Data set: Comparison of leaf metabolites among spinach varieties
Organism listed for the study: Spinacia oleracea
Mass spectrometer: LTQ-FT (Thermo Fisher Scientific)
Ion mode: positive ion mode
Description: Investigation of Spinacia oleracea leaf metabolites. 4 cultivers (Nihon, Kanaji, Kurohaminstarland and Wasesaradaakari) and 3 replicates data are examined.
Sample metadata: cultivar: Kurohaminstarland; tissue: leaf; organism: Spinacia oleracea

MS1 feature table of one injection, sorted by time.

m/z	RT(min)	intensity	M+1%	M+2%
611.269	55.90	3.7e3	-	-
811.349	55.90	3.5e3	-	-
810.399	55.94	3.1e4	-	-
236.182	55.97	7.7e3	-	-
540.620	55.97	7.6e3	-	-
469.354	55.97	5.6e3	-	-
830.392	55.97	3.9e3	-	-
235.185	55.97	3.4e3	-	-
117.590	56.00	5.0e3	-	-
309.998	56.03	2.3e4	25	-
610.267	56.03	9.3e3	-	-
553.249	56.09	4.1e3	-	-
379.033	56.12	4.8e3	-	-
810.433	56.16	2.0e4	-	-
1080.552	56.16	8.4e3	-	-
308.001	56.18	3.5e4	-	-
309.998	56.18	2.9e4	-	-
610.268	56.18	1.1e4	-	-
189.018	56.18	9.5e3	-	-
304.637	56.18	8.3e3	-	-
609.243	56.18	7.3e3	-	-
376.023	56.18	7.2e3	-	-
819.414	56.18	4.8e3	-	-
378.020	56.22	5.4e3	-	-
394.326	56.22	4.9e3	-	-
540.627	56.22	4.6e3	122	-
539.618	56.25	6.2e3	-	-
553.607	56.25	3.2e3	-	-
812.379	56.25	2.2e3	-	-
1361.764	56.28	7.5e3	-	-
359.750	56.28	5.9e3	-	-
405.218	56.28	3.2e3	-	-
382.038	56.28	3.2e3	-	-
545.943	56.34	3.5e3	-	-
613.275	56.37	3.4e3	-	-
235.182	56.40	2.1e4	13	-
405.205	56.40	4.5e3	-	-
810.935	56.43	2.5e4	12	-
188.019	56.43	1.7e4	-	-
376.023	56.43	8.2e3	-	-
377.046	56.43	7.5e3	-	-
415.449	56.43	7.2e3	-	-
376.050	56.43	4.7e3	-	-
405.215	56.43	4.0e3	-	-
309.998	56.46	2.6e4	-	-
810.399	56.49	3.4e4	-	-
539.627	56.49	4.9e3	-	-
380.037	56.52	7.5e3	-	-
405.209	56.68	1.1e4	-	-
381.035	56.71	2.4e4	-	-
188.020	56.71	1.1e4	-	-
469.354	56.71	5.4e3	-	-
309.998	56.74	2.4e4	-	-
189.018	56.74	1.0e4	-	-
810.900	56.77	2.5e4	-	-
611.298	56.80	4.6e3	-	-
383.033	56.84	4.5e3	-	-
